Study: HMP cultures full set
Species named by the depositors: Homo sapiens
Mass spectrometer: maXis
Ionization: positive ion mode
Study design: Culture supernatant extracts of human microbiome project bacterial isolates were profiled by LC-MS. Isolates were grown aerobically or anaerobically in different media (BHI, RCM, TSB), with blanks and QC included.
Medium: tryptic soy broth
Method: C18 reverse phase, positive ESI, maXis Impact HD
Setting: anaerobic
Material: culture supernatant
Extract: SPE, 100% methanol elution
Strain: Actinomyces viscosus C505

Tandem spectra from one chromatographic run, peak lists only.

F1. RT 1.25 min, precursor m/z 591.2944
mz         int
591.296    100
582.783    8
518.263    10
517.775    7
474.259    10
468.237    7
361.198    17
332.146    32
251.147    13
244.132    7
240.132    9
235.091    6
223.158    45
178.135    20
167.079    7
157.100    17
148.062    10
138.063    7
129.106    19
111.074    8
110.072    29
84.082     7

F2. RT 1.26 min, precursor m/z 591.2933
mz         int
591.293    100
588.320    4
582.785    6
582.291    3
517.773    6
474.753    4
474.257    9
424.721    3
361.195    5
333.155    4
332.146    24
251.152    9
244.131    7
240.135    5
239.148    4
223.156    26
178.133    14
157.098    4
129.098    4
110.072    21
86.095     4
84.081     5

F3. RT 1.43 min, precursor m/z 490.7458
mz         int
488.247    3
362.190    2
361.690    8
361.189    42
360.687    100
359.133    2
341.183    3
261.124    3
245.126    3
244.129    6
235.115    3
226.119    3
217.131    2
181.061    3
176.119    3
129.102    12
116.071    11
110.071    10
86.096     2
84.082     5
84.044     2

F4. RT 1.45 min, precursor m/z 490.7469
mz         int
488.254    2
361.691    10
361.189    30
360.688    100
341.182    3
303.156    2
261.124    3
245.129    2
244.130    3
235.120    2
229.153    3
176.120    4
166.061    2
156.079    2
147.076    2
129.103    13
116.071    13
110.072    13
84.080     3
84.043     2

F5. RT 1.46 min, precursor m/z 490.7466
mz         int
361.694    10
361.191    35
360.689    100
341.181    3
303.160    3
261.125    3
245.132    3
244.128    5
181.061    2
176.120    3
129.102    10
120.080    3
116.071    12
110.071    14
84.081     5
84.043     2

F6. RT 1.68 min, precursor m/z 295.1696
mz         int
288.810    17
260.822    25
253.116    16
249.088    19
247.110    100
217.131    58
201.125    17
178.130    17
167.166    16
167.079    23
136.077    48
129.100    59
120.079    20
120.065    22
115.063    17
111.073    29
107.053    25
103.060    19
95.059     15
86.095     17
84.085     32
84.043     33

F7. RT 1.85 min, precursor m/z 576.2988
mz         int
576.295    58
573.308    13
428.209    34
420.224    16
419.719    22
363.177    28
350.206    20
331.162    44
314.169    74
266.121    22
249.103    18
245.130    25
234.110    14
217.129    30
216.123    25
214.132    14
213.124    100
181.101    12
120.080    30
110.070    22
86.097     13
84.043     12

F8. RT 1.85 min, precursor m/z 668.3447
mz         int
653.293    4
652.292    8
634.289    2
442.258    4
441.253    20
440.250    100
310.145    3
309.145    9
267.132    4
264.137    3
239.144    2
230.160    7
229.155    41
229.103    2
227.117    4
212.105    11
195.075    3
184.109    7
167.081    7
125.070    2
110.072    7
86.097     3

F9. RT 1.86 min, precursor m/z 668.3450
mz         int
652.297    10
442.242    4
441.255    25
440.251    100
423.219    4
343.195    5
326.175    5
309.150    9
259.075    5
229.154    52
229.100    4
228.117    4
227.114    5
224.186    4
212.105    18
209.106    5
184.111    7
183.148    5
167.080    4
125.073    7
110.072    14
86.095     4

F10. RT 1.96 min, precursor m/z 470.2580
mz         int
468.280    5
452.250    5
441.173    3
306.180    3
289.125    3
264.105    3
259.117    6
249.099    3
245.132    16
244.130    100
227.083    17
209.130    15
199.091    5
181.134    25
181.095    3
171.093    5
163.120    5
153.141    6
151.082    4
147.077    10
129.102    5
124.110    4

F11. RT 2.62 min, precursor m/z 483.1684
mz         int
426.169    3
418.139    4
409.141    5
391.140    4
367.126    4
316.109    7
312.116    3
308.121    7
294.110    5
230.058    3
216.090    11
215.087    100
211.093    17
195.065    5
184.109    3
183.105    20
169.091    3
126.024    6
101.046    3
98.035     4
86.076     16
84.024     4

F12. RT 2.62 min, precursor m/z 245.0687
mz         int
245.069    100
218.086    2
217.081    8
200.058    1
199.079    2
197.087    3
189.094    2
172.069    5
156.038    2
155.038    2
154.037    32
153.029    7
148.040    4
130.025    2
121.055    4
120.051    62
118.038    2
111.999    2
105.047    3
99.039     2
98.037     11
84.019     2

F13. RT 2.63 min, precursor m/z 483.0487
mz         int
440.033    3
418.035    4
409.043    5
391.042    4
376.038    3
367.038    3
316.032    4
308.045    9
294.037    5
230.000    3
216.036    13
215.034    100
211.040    19
195.017    4
184.063    3
183.059    23
169.050    3
125.992    5
101.021    3
98.012     6
86.054     16
84.003     5

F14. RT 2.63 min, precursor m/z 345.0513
mz         int
319.055    3
252.029    7
251.027    58
230.044    5
229.043    48
224.046    5
223.046    47
217.044    3
211.039    3
206.030    4
183.060    6
179.049    3
178.047    31
165.980    3
137.997    6
116.014    10
111.019    5
110.017    100
95.013     3
92.999     3
86.054     18
83.019     4

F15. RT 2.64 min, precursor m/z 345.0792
mz         int
330.060    3
252.049    7
251.048    64
234.026    3
230.063    8
229.061    56
224.066    6
223.064    51
217.059    4
211.058    5
206.045    5
183.073    5
179.064    4
178.061    33
165.994    4
138.008    6
116.023    9
111.028    6
110.026    100
95.021     3
86.061     23
83.025     4

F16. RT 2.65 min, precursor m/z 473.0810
mz         int
473.081    10
376.069    8
245.027    12
230.063    10
229.061    100
218.046    2
217.044    16
183.074    2
120.032    9

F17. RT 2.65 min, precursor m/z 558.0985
mz         int
361.046    21
360.045    100
326.073    3
296.078    2
264.035    5
263.031    31
229.062    2
199.062    4
195.032    2
171.079    4
126.003    2

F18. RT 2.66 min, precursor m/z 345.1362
mz         int
319.135    3
252.093    8
251.089    58
234.066    6
230.103    4
229.098    54
224.103    6
223.101    47
221.048    3
217.095    5
211.092    5
206.078    5
183.104    9
179.092    5
178.091    34
166.019    5
138.031    5
116.041    15
111.047    6
110.044    100
93.022     4
86.075     20

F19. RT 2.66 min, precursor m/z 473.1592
mz         int
473.160    15
377.134    2
376.130    10
264.078    3
263.075    11
245.067    9
230.102    11
229.098    100
218.081    3
217.080    18
211.092    4
183.105    4
120.050    11
116.043    3
86.075     4

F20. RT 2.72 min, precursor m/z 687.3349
mz         int
685.371    65
684.373    59
569.310    12
440.251    23
359.173    16
332.178    10
331.178    46
309.147    10
288.121    10
230.159    13
229.155    100
219.097    9
218.093    60
217.084    23
212.105    14
207.113    11
190.099    10
185.092    11
183.151    10
167.082    13
120.080    16
86.097     10

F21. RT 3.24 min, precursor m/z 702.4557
mz         int
702.453    100
589.396    12
588.395    14
587.390    50
476.188    10
440.295    10
439.290    26
379.141    9
378.261    17
377.255    98
351.145    16
326.207    62
264.172    80
256.072    12
238.060    13
237.175    9
236.178    75
229.160    11
211.143    28
183.149    47
116.070    17
110.071    97

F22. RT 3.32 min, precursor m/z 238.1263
mz         int
238.127    100
226.060    4
224.076    4
208.074    5
207.106    6
205.076    4
196.026    4
195.033    3
192.145    5
191.142    4
190.070    4
178.063    7
176.107    10
169.072    4
161.104    4
160.075    4
154.071    11
152.054    3
147.027    5
145.105    4
136.110    4
100.024    4

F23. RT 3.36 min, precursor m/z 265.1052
mz         int
265.108    100
250.106    8
241.088    7
237.100    9
232.114    6
219.169    7
202.116    13
194.114    7
186.081    9
179.049    10
166.087    31
155.102    14
153.103    6
121.088    14
121.069    5
120.081    17

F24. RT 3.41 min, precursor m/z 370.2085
mz         int
316.887    11
301.130    48
286.146    8
284.124    8
274.142    41
273.135    100
255.128    9
230.155    30
230.056    7
229.152    74
207.054    12
206.056    48
205.083    20
188.048    36
185.126    9
183.159    16
183.139    8
178.062    67
160.052    52
132.057    23
127.087    7
114.060    8

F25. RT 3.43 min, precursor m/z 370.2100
mz         int
352.876    4
333.225    5
310.133    5
302.138    8
301.131    89
298.134    4
275.137    6
274.137    16
273.135    100
242.141    7
230.161    6
230.135    5
229.155    75
211.148    17
206.056    40
188.046    25
183.152    13
178.060    35
161.053    5
160.052    28
133.041    4
132.104    5

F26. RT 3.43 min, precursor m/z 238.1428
mz         int
238.140    100
211.136    7
185.981    4
185.080    7
179.135    10
178.125    67
178.062    8
162.088    5
149.081    6
148.068    13
136.110    9
120.090    4
119.089    12
109.068    10
107.084    4
81.071     6

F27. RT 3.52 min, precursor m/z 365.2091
mz         int
365.212    100
363.168    10
350.161    10
337.232    14
305.160    10
304.143    12
282.183    9
269.146    11
268.139    9
267.118    11
266.144    18
240.057    10
233.131    11
217.105    9
183.065    10
175.024    11
173.031    9
169.103    13
165.132    13
161.133    11
154.087    11
81.070     9

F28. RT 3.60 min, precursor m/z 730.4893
mz         int
730.483    100
616.427    21
615.420    35
540.313    4
502.349    7
440.293    10
439.294    16
407.294    4
406.286    16
405.286    65
328.202    4
326.207    49
293.206    8
292.202    33
267.176    4
265.209    6
264.210    25
211.144    21
183.151    14
130.050    3
116.068    5
110.074    20

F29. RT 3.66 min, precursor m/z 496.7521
mz         int
496.751    12
487.738    11
486.750    9
486.235    11
485.738    46
485.241    100
478.265    8
476.738    21
476.237    21
451.074    30
412.209    16
323.148    6
305.014    7
234.999    6
231.018    23
202.157    6
189.009    9
183.021    5
171.000    11
155.105    6
155.080    6
120.081    6

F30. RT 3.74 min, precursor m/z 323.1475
mz         int
323.147    100
299.085    11
281.141    9
280.190    17
251.132    9
246.963    9
227.105    7
214.050    5
205.195    7
188.063    8
185.164    6
162.093    9
86.096     6
79.055     9

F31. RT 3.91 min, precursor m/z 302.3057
mz         int
302.308    100
285.300    12
284.289    4
257.855    4
255.030    5
248.986    6
240.265    6
219.964    7
219.086    5
219.020    4
150.043    5
136.992    7
106.089    8
88.076     7

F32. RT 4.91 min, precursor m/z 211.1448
mz         int
211.146    100
197.132    8
190.037    5
185.166    6
183.160    5
171.081    5
169.951    8
168.138    7
166.124    5
154.121    5
152.945    5
126.043    7
123.118    3
115.913    8
114.097    6
112.077    4
99.060     5
98.058     10
86.099     12
83.049     6

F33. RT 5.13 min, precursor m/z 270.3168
mz         int
270.313    100
266.153    13
252.055    8
214.894    4
201.080    8
197.136    8
196.011    6
195.126    9
177.028    10
164.996    7
125.066    6
109.099    11
95.082     4
85.101     6
85.081     9

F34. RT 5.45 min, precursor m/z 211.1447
mz         int
211.147    100
178.116    5
171.112    3
170.916    4
154.072    7
150.111    5
138.125    4
132.054    2
129.023    8
114.085    4
98.060     7
86.098     10
85.103     5

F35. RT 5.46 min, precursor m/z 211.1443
mz         int
211.147    100
185.113    5
183.152    13
161.995    4
156.085    4
155.084    5
154.069    7
138.125    14
114.090    3
110.072    6
98.058     4
87.098     5
86.094     16
84.960     6
83.091     6
82.063     5

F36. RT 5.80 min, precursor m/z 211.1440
mz         int
211.146    100
199.068    6
183.148    11
183.012    5
167.157    5
166.126    17
142.047    8
138.125    10
129.070    6
128.996    6
127.083    4
114.090    4
86.099     21

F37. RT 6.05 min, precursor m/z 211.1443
mz         int
211.148    100
189.028    9
184.151    7
183.150    7
155.067    10
154.072    6
140.039    12
138.125    6
133.079    14
132.081    8
114.093    11
112.118    10
111.120    9
98.060     7
86.096     15

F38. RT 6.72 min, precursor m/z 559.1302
mz         int
559.129    100
556.049    5
539.365    7
503.467    6
497.879    8
488.104    6
456.839    7
420.794    8
409.184    6
373.105    5
372.109    6
315.210    6
301.213    13
299.070    6
286.019    11
285.009    5
255.116    6
225.040    13
217.130    5
193.089    9
175.982    5
121.085    9

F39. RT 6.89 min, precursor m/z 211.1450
mz         int
211.147    100
209.127    6
193.044    7
180.140    6
179.063    4
173.045    7
170.962    7
156.972    4
151.063    4
141.139    10
123.042    6
86.958     7
86.095     14
84.044     5

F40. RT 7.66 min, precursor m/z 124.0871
mz         int
124.088    100
116.973    2

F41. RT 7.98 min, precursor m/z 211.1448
mz         int
211.146    100
197.108    7
194.116    6
140.137    6
126.078    7
126.043    3
86.099     17

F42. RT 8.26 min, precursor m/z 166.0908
mz         int
148.085    14
141.068    8
137.105    5
126.061    8
125.113    8
124.086    59
122.084    12
121.080    12
120.080    100
98.059     10
80.945     10

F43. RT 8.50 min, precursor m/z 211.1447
mz         int
211.147    100
185.163    8
152.055    7
149.125    6
138.127    14
119.062    5
114.087    8
98.063     6
86.099     19
83.083     5

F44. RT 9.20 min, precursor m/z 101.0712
mz         int
101.070    100
88.998     6

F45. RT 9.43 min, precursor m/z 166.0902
mz         int
150.113    5
150.057    6
149.059    10
148.087    6
147.085    5
140.147    6
140.085    6
140.060    6
138.100    11
131.050    5
126.064    5
125.100    7
125.081    10
124.088    29
122.060    6
121.085    6
120.080    100
117.058    5
115.962    5
103.042    9
83.059     13
82.932     8

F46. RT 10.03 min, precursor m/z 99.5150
mz         int
98.010     24
97.012     100
96.012     9
93.006     4
91.006     2
89.004     20
88.007     88
87.006     22
83.999     5
83.001     2
79.001     21
78.001     6

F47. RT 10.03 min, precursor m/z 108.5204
mz         int
105.017    6
99.950     3
98.011     3
97.011     7
96.012     41
90.950     3
88.006     6
87.006     100
86.008     3
82.998     5
79.003     3
78.001     22
